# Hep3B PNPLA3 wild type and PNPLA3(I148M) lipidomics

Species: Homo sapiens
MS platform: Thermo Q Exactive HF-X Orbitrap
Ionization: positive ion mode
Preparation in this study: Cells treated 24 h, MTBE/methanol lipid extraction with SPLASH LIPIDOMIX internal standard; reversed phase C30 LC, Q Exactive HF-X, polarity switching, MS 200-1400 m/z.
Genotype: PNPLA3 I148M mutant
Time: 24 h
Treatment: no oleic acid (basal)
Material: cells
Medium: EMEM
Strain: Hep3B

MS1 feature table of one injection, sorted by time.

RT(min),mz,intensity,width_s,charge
15.77,203.417,5.5e5,14,-
15.77,836.168,5.2e5,6,-
15.77,917.682,5.0e5,13,-
15.79,897.635,7.0e5,16,1
15.79,819.693,6.9e5,12,-
15.80,852.640,1.3e6,20,1
15.80,903.652,9.0e5,15,-
15.80,688.586,5.9e5,5,1
15.80,214.483,5.4e5,10,-
15.81,939.847,1.3e6,9,1
15.81,426.319,5.8e5,12,-
15.83,813.593,1.7e6,14,1
15.83,796.583,1.1e6,8,1
15.83,633.580,9.5e5,7,1
15.83,813.567,7.5e5,13,-
15.83,795.673,6.7e5,12,1
15.83,527.434,6.4e5,235,-
15.83,1145.772,6.2e5,7,-
15.83,1445.209,5.0e5,7,-
15.84,631.527,1.8e6,12,1
15.84,658.510,1.5e6,440,-
15.84,626.571,1.2e6,11,-
15.84,916.677,8.5e5,15,-
15.86,1122.786,6.6e6,6,1
15.86,774.637,1.7e6,23,1
15.86,1139.813,1.4e6,6,1
15.86,668.591,1.4e6,5,-
15.86,647.617,8.3e5,5,-
15.86,629.606,7.7e5,5,-
15.86,214.487,6.2e5,13,-
15.86,1251.115,5.9e5,5,1
15.86,626.606,5.0e5,6,-
15.86,809.588,5.0e5,17,-
15.88,848.615,4.6e6,6,1
15.88,664.635,2.6e6,6,-
15.88,1365.897,2.3e6,6,1
15.88,748.584,1.8e6,7,1
15.88,1355.877,1.4e6,5,1
15.88,657.543,1.3e6,5,-
15.88,652.588,1.3e6,5,1
15.88,1382.925,1.2e6,7,1
15.88,658.552,1.2e6,6,1
15.88,1144.769,9.8e5,6,-
15.88,1387.877,7.5e5,5,1
15.88,1148.787,7.4e5,7,1
15.88,313.273,7.1e5,9,-
15.88,1225.100,6.1e5,5,1
15.88,1372.903,5.2e5,6,1
15.88,565.519,5.1e5,4,-
15.89,669.543,3.4e6,6,1
15.89,664.587,3.4e6,5,-
15.89,605.511,2.0e6,5,1
15.89,685.517,1.2e6,7,1
15.89,647.560,6.7e5,5,-
15.89,341.305,5.8e5,8,-
15.89,621.485,5.6e5,6,-
15.89,584.576,5.5e5,5,-
15.91,806.648,4.9e6,7,1
15.91,766.655,4.3e6,6,1
15.91,690.603,2.0e6,7,-
15.91,600.556,1.2e6,5,1
15.91,1154.813,7.6e5,7,1
15.91,327.289,5.9e5,6,-
15.91,339.289,5.5e5,10,-
15.92,691.606,1.6e6,7,-
15.92,695.558,1.5e6,7,1
15.92,627.575,5.7e5,9,-
15.92,647.501,5.6e5,12,-
15.92,711.532,4.9e5,8,1
15.93,1178.813,3.2e6,6,1
15.93,872.639,1.5e6,18,1
15.95,824.652,4.3e6,18,1
15.95,716.618,1.5e6,6,-
15.95,717.616,1.2e6,8,1
15.95,721.575,1.0e6,5,1
15.97,850.630,5.1e6,7,1
15.97,737.547,5.2e5,8,-
15.98,796.582,9.9e5,8,-
15.98,769.658,5.4e5,19,-
16.01,844.669,1.5e6,26,-
16.02,877.640,6.3e5,11,1
16.02,945.625,5.1e5,12,1
16.04,839.700,2.5e6,24,-
16.04,787.754,1.1e6,18,1
16.04,787.583,7.9e5,17,-
16.04,806.605,7.8e5,7,1
16.05,843.666,5.3e6,25,-
16.05,920.637,7.0e5,12,1
16.05,890.663,6.9e5,18,-
16.05,812.662,5.2e5,13,-
16.07,850.668,2.6e6,20,1
16.07,819.654,8.3e5,29,-
16.08,868.605,6.0e5,26,-
16.08,794.170,6.0e5,5,-
16.10,1005.856,1.3e6,75,-
16.10,615.580,1.0e6,11,1
16.10,813.614,7.2e5,12,-
16.10,781.244,6.1e5,5,-
16.10,661.612,5.5e5,14,-
16.13,1356.909,5.9e6,5,1
16.13,634.613,4.0e6,6,1
16.13,1361.864,3.4e6,6,1
16.14,656.595,5.2e6,6,1
16.14,593.597,4.9e6,12,1
16.14,616.604,3.4e6,6,1
16.14,838.629,2.5e6,23,1
16.14,840.701,1.3e6,28,1
16.14,678.650,9.2e5,6,1
16.16,892.678,3.4e6,18,1
16.16,570.457,2.1e6,434,-
16.16,794.605,1.2e6,6,1
16.17,1152.797,6.9e6,6,1
16.17,832.663,1.5e6,6,1
16.17,793.676,7.2e5,9,1
16.17,792.673,7.1e5,6,-
16.17,648.627,5.8e5,8,1
16.17,794.642,5.3e5,28,-
16.19,810.683,2.1e6,4,1
16.19,1174.779,7.9e5,6,1
16.20,1179.846,1.5e6,5,1
16.20,716.620,7.0e5,7,-
16.20,721.575,5.7e5,5,1
16.22,850.630,1.8e6,7,-
16.22,690.602,1.7e6,5,1
16.22,695.558,1.6e6,5,1
16.22,1184.799,1.2e6,5,1
16.22,711.532,6.1e5,4,-
16.23,652.624,5.0e5,7,1
16.26,669.542,1.4e6,5,1
16.26,664.587,9.9e5,5,-
16.31,483.408,5.3e5,211,-
16.32,729.660,2.7e6,75,-
16.32,896.637,6.3e5,19,1
16.32,824.697,5.1e5,5,1
16.34,630.579,1.9e6,7,1
16.34,590.587,1.7e6,8,1
16.34,608.597,1.6e6,9,1
16.35,800.616,2.6e6,8,1
16.35,1007.288,8.9e5,7,1
16.38,990.745,7.1e5,7,1
16.38,572.576,5.7e5,5,1
16.40,866.663,1.9e6,18,1
16.40,716.618,1.5e6,6,-
16.40,721.574,1.4e6,5,1
16.40,986.885,6.3e5,120,1
16.40,737.546,5.0e5,8,-
16.41,956.875,7.4e5,8,1
16.41,707.490,6.8e5,74,-
16.43,939.848,3.3e6,9,1
16.43,961.830,5.6e5,7,1
16.44,919.879,6.8e5,8,1
16.44,815.637,6.3e5,12,-
16.44,852.642,5.7e5,8,1
16.46,1268.095,2.9e6,11,1
16.46,647.549,1.3e6,13,-
16.46,650.642,8.0e5,6,1
16.46,1177.828,6.3e5,6,1
16.47,1158.784,5.5e6,6,1
16.47,632.633,3.0e6,6,1
16.47,367.320,2.9e6,6,1
16.47,1118.791,2.9e6,5,1
16.47,1294.111,2.3e6,4,1
16.47,832.621,1.6e6,6,1
16.47,868.677,1.5e6,24,1
16.48,671.558,6.9e6,5,1
16.48,687.533,2.2e6,5,-
16.48,631.565,1.5e6,5,1
16.50,648.627,7.7e5,5,1
16.50,630.618,7.2e5,5,-
16.51,820.661,1.2e6,7,1
16.53,798.681,5.6e6,5,1
16.53,634.613,4.9e6,5,1
16.53,635.501,4.9e6,6,1
16.53,790.686,3.6e6,12,1
16.53,1211.110,2.3e6,5,1
16.53,780.671,1.5e6,6,1
16.53,656.595,1.5e6,6,-
16.53,872.637,9.5e5,13,1
16.53,1232.038,8.2e5,5,1
16.55,1242.080,6.7e6,6,1
16.55,605.550,4.9e6,5,1
16.55,339.289,4.4e6,7,1
16.55,616.603,3.8e6,5,1
16.55,830.707,2.3e6,5,1
16.55,1237.125,1.8e6,5,1
16.55,684.611,1.5e6,150,-
16.55,854.707,9.8e5,5,1
16.55,965.863,9.2e5,7,1
16.55,597.545,5.0e5,4,-
16.56,646.546,5.1e6,12,-
16.56,661.516,3.6e6,12,1
16.56,1258.054,6.2e5,5,1
16.56,623.561,6.2e5,5,-
16.58,352.245,8.0e5,182,-
16.61,826.631,1.8e6,7,1
16.62,758.605,1.7e6,8,1
16.65,580.602,3.7e6,6,1
16.65,708.609,9.2e5,46,-
16.65,690.602,5.1e5,6,1
16.67,684.650,8.1e5,5,-
